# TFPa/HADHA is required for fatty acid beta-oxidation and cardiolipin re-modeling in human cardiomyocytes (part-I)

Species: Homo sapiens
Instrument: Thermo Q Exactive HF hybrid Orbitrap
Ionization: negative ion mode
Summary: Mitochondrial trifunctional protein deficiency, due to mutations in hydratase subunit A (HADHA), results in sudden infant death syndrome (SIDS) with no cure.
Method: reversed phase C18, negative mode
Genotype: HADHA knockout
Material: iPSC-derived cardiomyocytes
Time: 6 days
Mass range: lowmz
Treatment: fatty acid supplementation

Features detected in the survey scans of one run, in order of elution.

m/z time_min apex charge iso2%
813.5402 6.46 1.8e5 - -
123.0552 6.46 1.5e5 - -
182.1402 6.46 1.3e5 - -
212.9246 6.47 1.7e5 - -
208.3533 6.47 1.5e5 - -
215.8962 6.47 1.5e5 - -
212.1299 6.48 8.4e5 - -
212.0217 6.48 4.3e5 - -
212.0556 6.48 2.4e5 - -
145.0508 6.48 1.5e5 - -
469.4263 6.48 1.4e5 - -
605.4467 6.48 1.2e5 - -
134.8935 6.49 4.2e5 - -
731.5707 6.49 2.8e5 - -
136.8906 6.49 1.3e5 - -
797.5540 6.49 1.3e5 - -
766.5770 6.50 4.3e5 1 9
878.5917 6.50 3.0e5 1 -
864.5758 6.50 1.7e5 - -
619.4622 6.50 1.5e5 - -
840.5761 6.50 1.3e5 - -
804.5918 6.50 2.8e5 - -
134.0348 6.50 2.3e5 - -
612.5580 6.50 2.3e5 1 -
862.6556 6.50 1.6e5 1 -
212.0590 6.52 4.5e5 - -
704.5602 6.53 7.0e5 1 -
939.6798 6.53 3.2e5 - -
114.9350 6.53 2.0e5 - -
860.6859 6.53 2.0e5 - -
822.6036 6.53 1.9e5 - -
212.0967 6.53 1.6e5 - -
805.5940 6.53 1.5e5 - -
212.0481 6.53 1.3e5 - -
141.0001 6.53 5.2e5 - -
212.0512 6.53 1.8e5 - -
212.0156 6.54 6.4e5 - -
212.9252 6.54 1.8e5 - -
953.6952 6.55 2.8e5 1 -
940.6834 6.55 2.2e5 - -
849.6481 6.55 2.1e5 - -
659.5265 6.56 7.6e5 1 -
293.1760 6.56 7.4e5 1 -
331.2676 6.56 4.5e5 - -
797.6535 6.56 4.3e5 1 -
645.5107 6.56 3.9e5 1 -
847.6435 6.56 3.5e5 - -
298.1300 6.56 2.4e5 - -
663.5215 6.56 2.2e5 - -
345.1375 6.56 1.8e5 - -
416.2841 6.56 1.3e5 - -
563.3990 6.56 1.3e5 - -
313.0785 6.56 4.4e5 1 7
272.0962 6.56 1.8e5 - -
273.9787 6.56 1.6e5 - -
223.0278 6.57 2.8e5 - -
155.0704 6.57 1.4e5 - -
239.0594 6.58 8.4e5 - -
677.5369 6.58 3.9e5 1 -
165.0400 6.58 3.8e5 - -
689.5370 6.58 2.5e5 1 -
685.5420 6.59 6.7e5 1 20
671.5266 6.59 4.6e5 1 16
848.6481 6.59 3.9e5 - -
142.0192 6.59 2.5e5 - -
577.4151 6.59 1.5e5 - -
304.2440 6.59 1.2e5 - -
212.1293 6.60 8.3e5 - -
770.6276 6.60 2.1e5 1 -
913.6643 6.61 2.4e5 1 -
821.6332 6.61 2.4e5 - -
927.6797 6.61 1.4e5 1 -
212.1332 6.63 7.2e5 - -
637.5896 6.63 5.7e5 1 -
623.5739 6.63 5.5e5 1 -
874.6572 6.63 4.4e5 1 10
769.6242 6.63 3.9e5 - -
132.3655 6.63 2.7e5 - -
212.0557 6.63 2.6e5 - -
860.6395 6.63 2.4e5 1 -
565.4401 6.63 2.3e5 1 22
640.5644 6.63 2.2e5 1 -
132.3687 6.63 1.5e5 - -
379.2681 6.63 1.5e5 - -
715.5530 6.63 1.3e5 1 -
226.0903 6.63 1.3e5 - -
136.0505 6.63 1.2e5 - -
613.5451 6.63 2.3e5 1 -
157.0510 6.63 1.9e5 - -
142.0400 6.63 1.8e5 - -
737.5522 6.63 1.8e5 - -
211.2297 6.64 1.8e5 - -
716.5975 6.65 5.1e5 - -
743.6154 6.65 3.6e5 1 -
740.6430 6.65 2.5e5 1 -
114.9350 6.65 2.3e5 - -
840.6068 6.65 2.0e5 - -
718.5999 6.65 1.9e5 - -
726.6267 6.65 1.7e5 1 -
1165.7674 6.65 1.5e5 - -
116.9273 6.66 7.1e5 - -
212.1004 6.66 1.4e5 - -
263.9500 6.66 1.2e5 - -
132.0192 6.67 4.7e5 - -
120.0555 6.67 4.6e5 - -
717.6011 6.67 4.0e5 - -
139.0059 6.67 3.3e5 - -
132.0556 6.67 3.2e5 - -
690.5812 6.67 2.5e5 1 38
116.0242 6.67 2.3e5 - -
220.0197 6.67 2.0e5 - -
158.9382 6.67 1.7e5 - -
508.3499 6.67 1.5e5 - -
276.9917 6.67 1.2e5 - -
106.0398 6.68 4.9e5 - -
122.0348 6.68 2.1e5 - -
822.6043 6.68 1.7e5 1 -
105.0446 6.68 1.3e5 - -
603.4768 6.69 3.7e5 1 36
212.9270 6.69 1.7e5 - -
613.5057 6.69 6.9e5 1 11
215.8981 6.69 1.5e5 - -
208.3510 6.69 1.5e5 - -
395.2657 6.69 1.3e5 - -
111.0188 6.70 1.3e5 - -
133.0396 6.71 1.3e5 - -
628.5246 6.71 9.2e5 1 -
481.3310 6.71 1.8e5 - -
146.9649 6.72 9.8e5 - -
640.5640 6.72 6.2e5 1 6
737.5517 6.72 4.1e5 1 23
615.5428 6.72 1.4e5 1 -
159.9746 6.74 1.1e6 - -
637.5898 6.74 1.0e6 1 12
623.5739 6.74 1.0e6 1 9
119.9458 6.74 3.2e5 - -
212.9271 6.74 2.6e5 - -
211.2270 6.74 2.3e5 - -
383.1747 6.74 1.6e5 - -
282.2521 6.74 1.4e5 - -
116.9713 6.74 1.4e5 - -
116.9273 6.75 9.3e5 - -
139.0059 6.75 5.2e5 - -
613.5454 6.75 4.4e5 1 -
116.9197 6.75 1.7e5 - -
243.9531 6.75 1.7e5 - -
311.1689 6.75 1.6e5 - -
746.5722 6.75 1.5e5 - -
141.0522 6.75 1.3e5 - -
369.1591 6.75 1.2e5 - -
629.4927 6.75 1.0e6 1 35
101.9325 6.75 7.6e5 1 -
706.5273 6.75 3.6e5 1 43
102.9307 6.75 2.2e5 - -
656.5121 6.75 1.8e5 - -
434.3384 6.75 1.7e5 - -
285.2224 6.75 1.6e5 - -
420.3229 6.75 1.6e5 - -
473.2824 6.75 1.4e5 - -
121.9429 6.75 1.2e5 - -
405.3041 6.76 1.3e5 - -
212.0197 6.77 8.5e5 - -
303.2331 6.77 1.8e5 - -
715.5532 6.77 1.4e5 1 -
729.5688 6.78 2.5e5 1 -
874.7120 6.78 2.1e5 - -
742.5765 6.78 1.3e5 - -
212.1322 6.78 7.8e5 - -
215.9000 6.78 1.4e5 - -
121.0283 6.78 1.3e5 - -
139.0059 6.79 4.2e5 - -
859.6919 6.79 1.5e5 1 -
171.0665 6.79 1.3e5 - -
868.6899 6.80 8.1e5 1 18
871.6612 6.80 6.7e5 1 -
846.6476 6.80 5.7e5 1 11
862.5958 6.80 5.6e5 1 -
610.5787 6.80 5.3e5 1 -
596.5627 6.80 5.2e5 1 -
134.8935 6.80 3.5e5 - -
798.6032 6.80 3.3e5 1 -
873.7082 6.80 3.2e5 - -
848.5800 6.80 3.1e5 1 -
838.5514 6.80 3.1e5 1 -
968.6522 6.80 2.5e5 1 -
855.6775 6.80 2.1e5 - -
255.0727 6.80 1.7e5 - -
865.5715 6.80 1.5e5 - -
294.1794 6.80 1.4e5 - -
808.6685 6.80 1.2e5 - -
212.0190 6.82 8.3e5 - -
656.5673 6.82 9.4e5 1 -
752.5515 6.82 9.2e5 1 17
845.6477 6.82 8.6e5 - -
678.6057 6.82 7.0e5 1 14
818.6298 6.82 6.2e5 - -
854.6738 6.82 3.2e5 - -
655.5093 6.82 2.9e5 - -
592.5677 6.82 2.6e5 - -
806.6095 6.82 1.6e5 - -
